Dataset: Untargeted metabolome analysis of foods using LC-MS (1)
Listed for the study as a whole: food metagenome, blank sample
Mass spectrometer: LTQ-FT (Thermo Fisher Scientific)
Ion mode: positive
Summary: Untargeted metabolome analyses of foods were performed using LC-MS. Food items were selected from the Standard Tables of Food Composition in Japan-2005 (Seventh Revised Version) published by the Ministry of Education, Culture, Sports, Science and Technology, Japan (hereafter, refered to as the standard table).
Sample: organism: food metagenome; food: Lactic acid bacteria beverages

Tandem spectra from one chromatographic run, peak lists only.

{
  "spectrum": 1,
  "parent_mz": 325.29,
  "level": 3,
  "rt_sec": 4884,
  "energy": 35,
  "peak_list": [[109.126, 59], [156.986, 67], [169.081, 65], [171.127, 59], [173.192, 53], [185.042, 128], [211.096, 61], [247.254, 162], [307.336, 1000]]
}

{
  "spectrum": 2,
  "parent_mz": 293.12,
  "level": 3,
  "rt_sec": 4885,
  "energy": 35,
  "peak_list": [[109.396, 98], [140.927, 86], [153.062, 189], [161.128, 122], [175.240, 135], [177.136, 84], [183.011, 78], [193.148, 127], [215.306, 135], [235.384, 104], [247.114, 173], [251.106, 424], [265.135, 134], [275.145, 1000]]
}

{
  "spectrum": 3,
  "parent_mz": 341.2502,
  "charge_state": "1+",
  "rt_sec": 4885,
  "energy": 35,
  "peak_list": [[323.252, 1000]]
}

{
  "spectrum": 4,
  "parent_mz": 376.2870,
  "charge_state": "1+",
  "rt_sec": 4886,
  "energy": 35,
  "peak_list": [[134.998, 76], [181.085, 117], [242.835, 160], [273.151, 62], [281.219, 53], [327.281, 484], [335.032, 111], [339.117, 74], [341.249, 1000], [342.298, 137], [345.418, 119], [347.956, 133], [358.362, 741], [359.307, 429]]
}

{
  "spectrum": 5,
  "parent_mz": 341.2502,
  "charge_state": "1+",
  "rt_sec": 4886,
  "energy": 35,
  "peak_list": [[145.091, 41], [159.020, 50], [164.942, 46], [307.231, 92], [325.337, 1000]]
}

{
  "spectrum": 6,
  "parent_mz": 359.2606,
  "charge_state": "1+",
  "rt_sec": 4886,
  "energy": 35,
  "peak_list": [[251.007, 44], [314.687, 46], [341.418, 1000], [344.182, 87]]
}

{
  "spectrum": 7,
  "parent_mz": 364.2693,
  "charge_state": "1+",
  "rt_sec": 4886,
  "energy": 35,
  "peak_list": [[133.139, 457], [151.194, 150], [152.959, 247], [184.091, 149], [199.785, 207], [203.089, 156], [237.080, 166], [289.093, 213], [299.731, 212], [305.147, 291], [333.057, 265], [340.785, 166], [346.224, 1000], [347.264, 526]]
}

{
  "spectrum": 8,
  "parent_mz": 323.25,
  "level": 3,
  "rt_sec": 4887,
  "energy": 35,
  "peak_list": [[120.937, 78], [149.148, 94], [171.013, 62], [181.058, 71], [183.160, 90], [191.148, 56], [196.938, 113], [204.970, 74], [245.311, 83], [247.280, 250], [277.231, 62], [281.279, 91], [287.321, 208], [305.270, 1000]]
}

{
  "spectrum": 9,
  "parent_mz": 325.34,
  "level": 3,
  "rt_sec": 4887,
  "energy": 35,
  "peak_list": [[110.947, 70], [135.139, 59], [148.802, 91], [159.019, 45], [169.035, 52], [171.138, 100], [219.079, 42], [225.106, 41], [247.310, 371], [278.967, 96], [297.391, 41], [307.310, 1000]]
}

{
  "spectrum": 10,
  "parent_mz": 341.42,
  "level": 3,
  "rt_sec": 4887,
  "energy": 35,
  "peak_list": [[102.197, 99], [143.040, 158], [159.100, 224], [163.369, 120], [168.965, 143], [172.968, 194], [186.997, 90], [197.377, 50], [231.273, 56], [233.394, 309], [247.286, 179], [251.332, 563], [313.142, 57], [323.177, 1000]]
}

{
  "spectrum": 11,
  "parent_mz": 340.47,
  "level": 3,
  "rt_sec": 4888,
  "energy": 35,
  "peak_list": [[101.995, 344], [107.129, 189], [108.828, 145], [147.260, 212], [177.140, 504], [213.939, 905], [215.077, 301], [251.367, 549], [270.977, 370], [277.255, 567], [279.924, 1000], [296.599, 705], [322.632, 211]]
}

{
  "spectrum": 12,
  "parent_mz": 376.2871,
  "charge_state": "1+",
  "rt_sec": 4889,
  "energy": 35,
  "peak_list": [[211.055, 109], [249.216, 258], [256.966, 46], [291.272, 122], [297.325, 83], [302.336, 96], [321.714, 256], [327.313, 169], [341.350, 1000], [345.135, 214], [353.087, 109], [358.383, 715], [359.124, 761]]
}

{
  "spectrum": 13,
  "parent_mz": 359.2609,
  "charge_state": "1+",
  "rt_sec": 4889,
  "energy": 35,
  "peak_list": [[167.012, 305], [222.124, 316], [247.042, 118], [251.243, 1000], [265.293, 891], [273.288, 186], [303.112, 152], [315.325, 469], [323.748, 483], [342.345, 79], [344.239, 949], [350.155, 744]]
}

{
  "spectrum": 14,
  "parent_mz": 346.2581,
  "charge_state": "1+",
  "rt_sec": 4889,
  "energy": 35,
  "peak_list": [[135.111, 188], [140.851, 107], [151.041, 124], [155.160, 121], [179.111, 146], [203.139, 115], [235.251, 230], [274.977, 376], [293.263, 846], [297.106, 259], [310.158, 133], [311.130, 140], [328.333, 1000], [329.187, 871]]
}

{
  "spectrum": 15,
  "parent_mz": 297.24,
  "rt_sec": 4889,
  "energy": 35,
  "peak_list": [[123.094, 40], [237.048, 53], [239.229, 132], [242.951, 110], [261.149, 87], [279.176, 1000]]
}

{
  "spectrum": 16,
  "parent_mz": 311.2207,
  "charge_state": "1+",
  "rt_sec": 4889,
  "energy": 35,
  "peak_list": [[180.925, 53], [217.145, 45], [240.155, 109], [265.161, 41], [275.141, 200], [293.132, 1000]]
}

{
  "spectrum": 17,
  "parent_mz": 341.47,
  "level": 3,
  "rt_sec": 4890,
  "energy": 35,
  "peak_list": [[103.058, 185], [125.138, 78], [149.212, 64], [177.371, 187], [200.794, 422], [227.201, 180], [247.108, 267], [251.078, 148], [257.246, 200], [278.492, 247], [299.398, 101], [323.308, 1000]]
}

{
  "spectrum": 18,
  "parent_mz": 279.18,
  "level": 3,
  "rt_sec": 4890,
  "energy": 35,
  "peak_list": [[99.702, 173], [150.834, 96], [154.879, 88], [175.295, 104], [181.203, 89], [183.189, 126], [195.572, 147], [203.190, 161], [209.333, 107], [221.260, 419], [235.102, 85], [237.205, 162], [243.290, 169], [261.112, 1000]]
}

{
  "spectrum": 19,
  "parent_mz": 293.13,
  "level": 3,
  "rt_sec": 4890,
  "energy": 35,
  "peak_list": [[140.774, 118], [167.024, 109], [178.984, 167], [189.237, 128], [192.968, 96], [209.103, 214], [211.083, 101], [233.185, 93], [235.198, 124], [247.081, 116], [251.214, 396], [257.373, 97], [265.284, 97], [275.244, 1000]]
}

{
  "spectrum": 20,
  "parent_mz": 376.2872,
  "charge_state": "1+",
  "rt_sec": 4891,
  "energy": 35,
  "peak_list": [[127.130, 41], [132.977, 43], [152.870, 59], [221.177, 48], [285.881, 88], [291.054, 61], [327.267, 284], [337.104, 67], [341.383, 1000], [359.274, 231]]
}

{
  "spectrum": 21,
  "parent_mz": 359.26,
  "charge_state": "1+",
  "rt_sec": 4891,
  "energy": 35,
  "peak_list": [[103.006, 52], [105.937, 91], [177.177, 73], [247.219, 353], [251.219, 1000], [265.260, 316], [273.226, 68], [277.330, 55], [310.082, 51], [315.278, 117], [323.390, 84], [327.278, 66], [329.168, 122], [344.282, 666]]
}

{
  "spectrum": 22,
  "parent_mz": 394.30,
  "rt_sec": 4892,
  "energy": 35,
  "peak_list": [[159.159, 179], [245.026, 186], [287.314, 118], [309.294, 189], [321.126, 151], [327.403, 138], [341.264, 1000], [345.215, 141], [353.028, 348], [359.149, 257], [363.216, 236], [364.278, 205], [376.379, 864], [377.286, 369]]
}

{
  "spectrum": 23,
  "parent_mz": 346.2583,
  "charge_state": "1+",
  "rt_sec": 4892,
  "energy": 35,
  "peak_list": [[153.044, 73], [155.050, 153], [167.209, 96], [217.122, 100], [225.254, 67], [231.984, 184], [234.983, 101], [275.300, 269], [279.053, 255], [285.211, 71], [293.234, 336], [297.136, 214], [328.209, 1000], [329.103, 658]]
}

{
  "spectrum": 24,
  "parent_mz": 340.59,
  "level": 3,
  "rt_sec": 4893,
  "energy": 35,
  "peak_list": [[101.917, 780], [121.032, 235], [158.994, 308], [173.023, 313], [187.013, 122], [202.931, 136], [233.106, 424], [245.602, 409], [251.143, 1000], [297.153, 341], [298.565, 161], [299.312, 110], [322.403, 326], [323.584, 412]]
}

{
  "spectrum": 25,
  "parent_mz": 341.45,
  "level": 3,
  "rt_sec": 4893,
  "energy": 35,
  "peak_list": [[112.871, 65], [121.100, 116], [159.059, 107], [173.142, 245], [175.078, 69], [233.330, 422], [251.328, 350], [285.401, 66], [287.189, 93], [297.289, 116], [304.695, 108], [321.360, 65], [323.267, 1000], [324.581, 103]]
}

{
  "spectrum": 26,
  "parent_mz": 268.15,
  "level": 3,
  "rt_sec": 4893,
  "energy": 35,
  "peak_list": [[212.083, 1000], [252.190, 61]]
}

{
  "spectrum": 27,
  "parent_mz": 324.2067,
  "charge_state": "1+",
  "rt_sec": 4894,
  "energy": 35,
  "peak_list": [[268.219, 1000]]
}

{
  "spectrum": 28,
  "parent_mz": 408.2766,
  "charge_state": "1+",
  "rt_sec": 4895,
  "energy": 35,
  "peak_list": [[231.165, 221], [255.164, 505], [280.338, 130], [293.339, 155], [323.235, 373], [362.319, 994], [390.444, 1000], [399.075, 626]]
}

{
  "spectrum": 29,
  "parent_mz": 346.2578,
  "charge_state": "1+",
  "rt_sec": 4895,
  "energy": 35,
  "peak_list": [[114.937, 152], [167.093, 245], [169.088, 192], [171.191, 214], [179.204, 209], [211.225, 336], [235.206, 174], [241.111, 292], [293.283, 523], [297.180, 529], [311.106, 587], [315.229, 256], [328.286, 720], [329.027, 1000]]
}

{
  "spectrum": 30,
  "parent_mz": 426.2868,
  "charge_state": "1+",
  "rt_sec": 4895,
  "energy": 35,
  "peak_list": [[183.213, 141], [195.784, 148], [230.285, 73], [281.707, 99], [303.034, 105], [305.058, 135], [337.354, 253], [350.312, 116], [372.285, 325], [380.940, 101], [390.189, 242], [391.478, 546], [408.161, 1000], [409.278, 315]]
}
